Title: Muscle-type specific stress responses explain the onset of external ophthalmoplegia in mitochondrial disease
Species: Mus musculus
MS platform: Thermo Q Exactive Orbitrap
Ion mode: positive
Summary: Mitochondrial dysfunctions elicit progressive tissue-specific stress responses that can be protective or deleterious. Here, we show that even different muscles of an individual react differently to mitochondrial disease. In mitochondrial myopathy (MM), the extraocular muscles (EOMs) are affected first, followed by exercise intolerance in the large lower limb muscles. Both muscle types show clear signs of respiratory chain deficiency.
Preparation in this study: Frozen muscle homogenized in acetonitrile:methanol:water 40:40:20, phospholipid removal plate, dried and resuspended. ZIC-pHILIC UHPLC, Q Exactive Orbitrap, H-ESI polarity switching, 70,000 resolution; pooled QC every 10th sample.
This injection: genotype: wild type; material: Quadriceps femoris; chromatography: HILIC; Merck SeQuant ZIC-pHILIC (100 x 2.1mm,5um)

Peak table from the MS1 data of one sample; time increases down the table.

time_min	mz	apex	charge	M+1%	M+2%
9.50	180.113	1.0e6	-	-	-
9.50	194.085	1.0e6	-	-	-
9.50	81.045	1.0e6	-	-	-
9.50	348.070	7.3e5	-	-	-
9.50	127.016	6.3e5	-	-	-
9.50	274.092	6.2e5	-	-	-
9.50	310.113	6.1e5	-	-	-
9.50	140.918	6.1e5	-	-	-
9.50	102.091	5.9e5	-	-	-
9.50	81.988	5.1e5	-	-	-
9.50	86.060	4.0e5	-	-	-
9.50	98.984	3.7e5	-	-	-
9.50	386.025	3.6e5	-	-	-
9.52	202.927	1.5e6	-	-	-
9.52	272.919	1.3e6	-	-	-
9.52	340.830	9.1e5	-	-	-
9.52	241.026	7.4e5	-	-	-
9.52	314.148	4.7e5	-	-	-
9.52	676.656	4.4e5	-	-	-
9.54	234.963	2.8e6	-	-	-
9.54	150.103	3.1e5	-	-	-
9.55	474.056	7.2e5	-	-	-
9.55	188.103	3.9e5	-	-	-
9.55	472.831	3.1e5	-	-	-
9.55	534.832	2.8e5	-	-	-
9.57	372.875	6.2e5	-	-	-
9.57	334.919	6.0e5	-	-	-
9.57	288.192	2.6e5	-	-	-
9.57	298.814	2.1e5	-	-	-
9.57	634.787	1.8e5	-	-	-
9.59	205.118	1.2e6	-	-	-
9.59	295.934	7.8e5	-	-	-
9.59	595.802	5.3e5	-	-	-
9.59	434.875	5.2e5	-	-	-
9.59	187.108	4.9e5	-	-	-
9.59	221.042	4.8e5	-	-	-
9.59	260.172	4.8e5	-	-	-
9.59	435.844	4.6e5	-	-	-
9.59	251.185	4.5e5	-	-	-
9.59	471.801	4.2e5	-	-	-
